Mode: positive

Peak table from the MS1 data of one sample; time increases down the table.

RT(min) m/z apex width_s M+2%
4.14 727.649 3.0e4 2 -
4.14 726.856 2.2e4 2 -
4.14 606.040 2.1e4 2 -
4.14 607.202 1.6e4 2 -
4.14 731.654 1.6e4 2 -
4.14 723.448 1.6e4 6 -
4.14 723.052 1.5e4 2 -
4.14 727.848 1.5e4 2 -
4.14 614.705 1.3e4 2 -
4.14 723.251 1.3e4 2 -
4.14 604.536 1.2e4 2 -
4.14 610.536 1.1e4 2 -
4.14 524.613 1.1e4 1 -
4.15 735.854 3.4e4 2 -
4.15 734.862 3.3e4 2 -
4.15 736.453 3.0e4 2 -
4.15 612.882 2.9e4 2 -
4.15 914.065 2.8e4 2 90
4.15 915.311 2.7e4 2 -
4.15 735.663 2.1e4 2 -
4.15 737.247 2.0e4 2 -
4.15 613.220 1.6e4 2 -
4.15 744.470 1.6e4 2 -
4.15 905.788 1.5e4 1 -
4.15 916.796 1.5e4 2 -
4.15 731.858 1.4e4 2 -
4.15 613.711 3.0e4 3 -
4.15 743.665 2.8e4 2 -
4.15 744.661 2.7e4 2 -
4.15 745.261 2.5e4 3 -
4.15 620.716 2.4e4 2 -
4.15 925.072 2.3e4 2 -
4.15 626.714 1.9e4 2 -
4.15 620.878 1.8e4 2 -
4.15 621.714 1.8e4 2 -
4.15 746.053 1.8e4 2 -
4.15 745.655 1.7e4 2 -
4.15 619.208 1.7e4 2 -
4.15 611.706 1.7e4 2 -
4.15 618.208 1.7e4 2 -
4.15 613.376 1.5e4 2 -
4.15 927.804 1.4e4 2 -
4.15 620.563 1.4e4 2 -
4.15 537.194 1.4e4 2 -
4.15 939.060 1.3e4 2 -
4.15 537.335 1.3e4 2 -
4.15 538.046 1.3e4 2 -
4.15 547.338 1.2e4 2 -
4.15 740.662 1.2e4 2 -
4.15 927.558 1.0e4 2 -
4.16 753.863 3.3e4 2 -
4.16 937.568 3.3e4 2 -
4.16 630.733 3.2e4 2 -
4.16 753.073 3.1e4 2 -
4.16 620.052 2.8e4 2 -
4.16 753.464 2.8e4 2 -
4.16 627.566 2.7e4 2 -
4.16 754.066 2.5e4 2 -
4.16 627.393 2.5e4 2 -
4.16 936.080 2.3e4 3 87
4.16 752.474 2.3e4 3 -
4.16 628.221 2.3e4 2 -
4.16 937.324 1.9e4 3 -
4.16 543.624 1.9e4 2 -
4.16 628.387 1.8e4 2 -
4.16 543.483 1.7e4 2 -
4.16 635.074 1.6e4 2 -
4.16 753.273 1.6e4 3 -
4.16 543.770 1.5e4 2 -
4.16 635.391 1.5e4 7 -
4.16 544.193 1.4e4 2 -
4.16 543.339 1.3e4 2 -
4.16 542.777 1.3e4 2 -
4.16 938.811 1.2e4 1 -
4.16 534.760 1.2e4 2 -
4.16 625.710 1.2e4 1 -
4.16 541.049 1.1e4 2 -
4.16 542.922 1.1e4 2 -
4.16 762.669 3.1e4 3 -
4.16 762.469 3.0e4 3 -
4.16 638.076 2.9e4 2 -
4.16 637.401 2.8e4 3 -
4.16 761.880 2.7e4 2 -
4.16 549.772 2.6e4 2 -
4.16 634.728 2.5e4 3 -
4.16 549.919 2.3e4 2 -
4.16 634.896 2.2e4 3 -
4.16 762.273 2.0e4 2 -
4.16 762.868 2.0e4 2 -
4.16 947.086 1.9e4 2 94
4.16 642.231 1.8e4 2 -
4.16 761.276 1.8e4 2 -
4.16 642.077 1.7e4 2 -
4.16 550.626 1.6e4 2 -
4.16 770.082 1.5e4 2 -
4.16 762.080 1.5e4 2 -
4.16 549.070 1.4e4 2 -
4.16 641.225 1.4e4 2 -
4.16 633.720 1.3e4 2 -
4.16 632.714 1.3e4 2 -
4.16 629.217 1.3e4 1 -
4.16 550.769 1.2e4 2 -
4.16 544.052 1.2e4 1 -
4.16 544.336 1.2e4 2 -
4.16 949.814 1.1e4 2 -
4.17 770.482 3.2e4 2 -
4.17 770.283 3.2e4 2 -
4.17 948.578 2.9e4 3 -
4.17 556.062 2.8e4 2 -
4.17 644.741 2.8e4 2 -
4.17 771.475 2.6e4 2 -
4.17 771.275 2.5e4 2 -
4.17 770.684 2.4e4 2 -
4.17 556.206 2.3e4 2 -
4.17 959.584 2.3e4 2 -
4.17 556.915 2.0e4 2 -
4.17 771.077 2.0e4 2 -
4.17 556.773 1.9e4 2 -
4.17 562.635 1.8e4 3 -
4.17 771.677 1.8e4 2 -
4.17 555.925 1.8e4 2 -
4.17 556.349 1.7e4 2 -
4.17 958.092 1.6e4 2 97
4.17 555.499 1.6e4 2 -
4.17 550.059 1.5e4 2 -
4.17 763.660 1.5e4 2 -
4.17 549.628 1.4e4 2 -
4.17 555.641 1.4e4 2 -
4.17 555.356 1.3e4 2 -
4.17 557.057 1.3e4 2 -
4.17 553.628 1.3e4 2 -
4.17 649.235 1.3e4 2 -
4.17 553.773 1.3e4 2 -
4.17 648.724 1.3e4 2 -
4.17 562.216 1.2e4 3 -
4.17 549.208 1.2e4 1 -
4.17 770.884 1.2e4 2 -
4.17 559.775 1.2e4 2 -
4.17 642.401 1.1e4 2 -
4.17 550.339 1.1e4 2 -
4.17 553.072 9.5e3 1 -
4.17 960.823 9.2e3 1 -
4.17 950.064 9.1e3 1 -
4.17 546.772 8.5e3 2 -
4.17 522.341 3.3e4 3 -
4.17 779.288 3.0e4 2 -
4.17 779.088 2.9e4 2 -
4.17 969.351 2.9e4 2 -
4.17 568.640 2.8e4 2 -
4.17 969.603 2.8e4 2 -
4.17 652.908 2.7e4 2 -
4.17 562.352 2.4e4 2 -
4.17 780.078 2.4e4 2 -
4.17 652.747 2.3e4 2 -
4.17 780.281 2.3e4 2 -
4.17 779.487 2.2e4 2 -
4.17 660.087 2.2e4 2 -
4.17 561.790 2.2e4 2 -
4.17 754.416 2.2e4 2 -
4.17 970.592 2.1e4 2 -
4.17 563.059 1.9e4 2 -
4.17 561.934 1.9e4 2 -
4.17 561.644 1.8e4 2 -
4.17 645.410 1.8e4 2 -
4.17 780.478 1.7e4 2 -
4.17 563.206 1.6e4 2 -
4.17 656.743 1.6e4 2 -
4.17 649.740 1.6e4 2 -
4.17 779.882 1.6e4 2 -
4.17 650.231 1.5e4 2 -
4.17 562.778 1.5e4 2 -
4.17 567.790 1.2e4 2 -
4.17 563.771 1.1e4 2 -
4.17 643.724 9.8e3 2 -
4.18 568.786 2.8e4 2 -
4.18 980.609 2.8e4 2 -
4.18 788.093 2.7e4 2 -
4.18 562.495 2.6e4 2 -
4.18 787.893 2.6e4 2 -
4.18 652.083 2.5e4 2 -
4.18 980.355 2.4e4 2 -
4.18 991.614 2.4e4 2 -
4.18 796.898 2.4e4 2 -
4.18 567.935 2.2e4 2 -
4.18 568.083 2.2e4 2 -
4.18 788.884 2.2e4 2 -
4.18 568.932 2.2e4 2 -
4.18 653.902 2.1e4 2 -
4.18 661.237 2.1e4 2 -
4.18 659.417 2.0e4 2 -
4.18 991.363 2.0e4 2 -
4.18 569.352 2.0e4 2 -
4.18 981.847 1.9e4 2 -
4.18 569.496 1.9e4 2 -
4.18 574.225 1.8e4 2 -
4.18 789.085 1.8e4 2 -
4.18 788.296 1.7e4 2 -
4.18 568.503 1.7e4 2 -
4.18 797.491 1.5e4 2 -
4.18 656.909 1.5e4 2 -
4.18 568.221 1.5e4 2 -
4.18 569.636 1.4e4 2 -
4.18 668.412 1.4e4 2 -
4.18 660.912 1.4e4 2 -
4.18 571.933 1.4e4 2 -
4.18 969.097 1.4e4 2 98
4.18 574.510 1.4e4 2 -
4.18 981.108 1.3e4 2 -
4.18 572.638 1.3e4 2 -
4.18 571.786 1.2e4 2 -
4.18 980.104 1.2e4 2 -
4.18 575.502 1.2e4 2 -
4.18 657.570 1.2e4 2 -
4.18 572.784 1.1e4 2 -
4.18 562.081 1.1e4 2 -
4.18 790.078 1.1e4 2 -
4.18 657.737 1.1e4 2 -
4.18 779.693 1.0e4 2 -
4.18 654.730 9.8e3 2 -
4.18 991.113 9.6e3 2 -
4.18 563.915 9.2e3 2 -
4.18 982.344 8.4e3 1 -
4.18 666.922 2.8e4 2 -
4.18 574.932 2.6e4 2 -
4.18 674.426 2.5e4 2 -
4.18 796.696 2.4e4 2 -
4.18 575.071 2.2e4 2 -
4.18 580.657 2.1e4 2 -
4.18 575.216 1.8e4 2 -
4.18 797.887 1.8e4 2 -
4.18 575.785 1.8e4 2 -
4.18 797.099 1.7e4 2 -
4.18 574.788 1.7e4 2 -
4.18 575.644 1.7e4 2 -
4.18 581.506 1.7e4 2 -
4.18 805.705 1.7e4 2 -
4.18 580.800 1.6e4 2 -
4.18 992.599 1.6e4 2 -
4.18 788.685 1.5e4 2 -
4.18 581.074 1.5e4 3 -
4.18 575.925 1.4e4 2 -
4.18 666.753 1.4e4 2 -
4.18 574.368 1.4e4 2 -
4.18 582.073 1.4e4 2 -
4.18 580.514 1.4e4 2 -
4.18 581.791 1.4e4 3 -
4.18 798.090 1.3e4 2 -
4.18 578.935 1.3e4 2 -
4.18 580.943 1.2e4 2 -
4.18 664.249 1.2e4 2 -
4.18 805.906 1.2e4 2 -
4.18 581.652 1.2e4 2 -
4.18 796.495 1.1e4 2 -
4.18 575.360 1.1e4 1 -
4.18 992.116 9.9e3 2 -
4.18 671.583 9.5e3 2 -
4.18 678.754 9.4e3 2 -
4.18 664.416 9.3e3 2 -
4.18 578.086 8.9e3 2 -
4.18 806.295 8.6e3 2 -
4.18 671.413 8.0e3 2 -
4.18 572.354 7.5e3 2 -
4.19 675.084 2.6e4 2 -
4.19 675.251 2.6e4 2 -
4.19 674.259 2.6e4 2 -
4.19 581.219 2.4e4 2 -
4.19 581.364 2.3e4 2 -
4.19 681.764 2.3e4 2 -
4.19 586.945 2.2e4 2 -
4.19 682.591 2.1e4 2 -
4.19 682.423 2.1e4 2 -
4.19 668.086 2.0e4 2 -
4.19 681.598 1.8e4 2 -
4.19 805.505 1.8e4 2 -
4.19 587.511 1.8e4 2 -
4.19 586.802 1.8e4 2 -
4.19 587.797 1.8e4 2 -
4.19 806.694 1.6e4 2 -
4.19 581.930 1.5e4 2 -
4.19 587.092 1.5e4 2 -
4.19 587.368 1.4e4 2 -
4.19 814.307 1.4e4 2 -
4.19 806.496 1.4e4 2 -
4.19 674.760 1.3e4 2 -
4.19 814.508 1.3e4 2 -
4.19 674.095 1.3e4 2 -
4.19 578.787 1.2e4 2 -
4.19 815.300 1.2e4 2 -
4.19 815.503 1.2e4 2 -
4.19 814.713 1.2e4 2 -
4.19 593.655 1.1e4 2 -
4.19 683.251 1.1e4 2 -
4.19 582.215 1.1e4 1 -
4.19 675.748 1.0e4 2 -
4.19 806.895 1.0e4 2 -
4.19 675.586 9.2e3 2 -
4.19 805.304 9.0e3 2 -
4.19 588.504 8.9e3 2 -
4.19 678.923 8.9e3 2 -
4.19 590.797 8.8e3 2 -
4.19 664.735 8.5e3 2 -
4.19 587.233 7.6e3 2 -
4.19 815.105 7.6e3 2 -
4.19 590.947 7.3e3 2 -
4.19 814.909 6.1e3 2 -
4.19 587.653 2.1e4 2 -
4.19 593.800 2.1e4 2 -
4.19 689.760 1.8e4 2 -
4.19 689.104 1.8e4 2 -
4.19 594.086 1.6e4 2 -
4.19 689.927 1.6e4 2 -
4.19 593.235 1.4e4 2 -
4.19 688.932 1.3e4 2 -
4.19 823.314 1.3e4 2 -
4.19 588.363 1.3e4 2 -
4.19 594.511 1.3e4 2 -
4.19 588.218 1.3e4 2 -
4.19 600.374 1.2e4 2 -
4.19 594.651 1.2e4 2 -
4.19 593.378 1.0e4 2 -
4.19 594.795 1.0e4 2 -
4.19 832.122 1.0e4 2 -
4.19 824.103 9.5e3 2 -
4.19 594.228 9.4e3 2 -
4.19 824.306 9.3e3 2 -
4.19 690.758 8.8e3 2 -
4.19 688.767 8.7e3 2 -
4.19 690.262 8.7e3 2 -
4.19 592.949 8.7e3 2 -
4.19 831.919 8.7e3 2 -
4.19 686.262 8.1e3 2 -
4.19 682.926 7.7e3 2 -
4.19 689.434 7.7e3 2 -
4.19 584.652 7.2e3 2 -
4.19 593.523 7.1e3 2 -
4.19 585.074 7.0e3 1 -
4.20 593.945 2.0e4 2 -
4.20 600.232 1.6e4 2 -
4.20 697.266 1.5e4 2 -
4.20 696.439 1.5e4 2 -
4.20 593.096 1.4e4 2 -
4.20 600.090 1.4e4 2 -
4.20 599.526 1.4e4 2 -
4.20 696.272 1.3e4 2 -
4.20 606.378 1.3e4 2 -
4.20 697.097 1.3e4 2 -
4.20 606.664 1.3e4 2 -
4.20 600.800 1.2e4 2 -
4.20 703.776 1.2e4 2 -
4.20 599.668 1.1e4 2 -
4.20 599.380 1.1e4 2 -
4.20 599.948 1.1e4 2 -
4.20 823.114 1.1e4 2 -
4.20 703.617 1.0e4 2 -
4.20 605.669 9.8e3 2 -
4.20 683.419 9.0e3 2 -
4.20 704.765 8.9e3 2 -
4.20 840.922 8.3e3 2 -
4.20 600.657 8.2e3 2 -
4.20 607.231 8.1e3 2 -
4.20 607.089 7.8e3 2 -
4.20 599.811 7.6e3 2 -
4.20 601.083 7.1e3 2 -
4.20 832.912 6.9e3 2 -
4.20 591.508 6.7e3 1 -
4.20 823.910 6.1e3 2 -
4.20 606.106 6.0e3 2 -
4.20 698.261 5.9e3 2 -
4.20 697.603 5.3e3 2 -
4.20 612.809 1.5e4 2 -
4.20 606.523 1.3e4 2 -
4.20 612.669 1.2e4 2 -
4.20 605.958 9.6e3 2 -
4.20 703.607 8.9e3 2 -
4.20 612.525 8.9e3 2 -
4.20 711.773 7.8e3 2 -
4.20 711.940 7.2e3 2 -
4.20 710.950 6.9e3 2 -
4.20 841.712 6.9e3 2 -
4.20 606.955 6.8e3 2 -
4.20 613.660 6.8e3 2 -
4.20 596.950 5.9e3 2 -
4.20 613.517 5.5e3 2 -
4.20 607.372 5.4e3 2 -
4.20 849.928 5.3e3 1 -
4.20 849.727 5.0e3 2 -
4.21 611.961 9.8e3 2 -
4.21 612.110 9.5e3 2 -
4.21 711.120 7.8e3 2 -
4.21 619.243 7.2e3 2 -
4.21 618.393 7.0e3 2 -
4.21 719.279 6.9e3 2 -
4.21 618.250 6.7e3 2 -
4.21 719.112 6.1e3 2 -
4.21 618.537 5.7e3 2 -
4.21 619.813 5.6e3 2 -
4.21 613.094 5.2e3 2 -
4.21 718.287 5.2e3 2 -
4.21 624.543 5.1e3 3 -
4.21 618.678 4.0e3 2 -
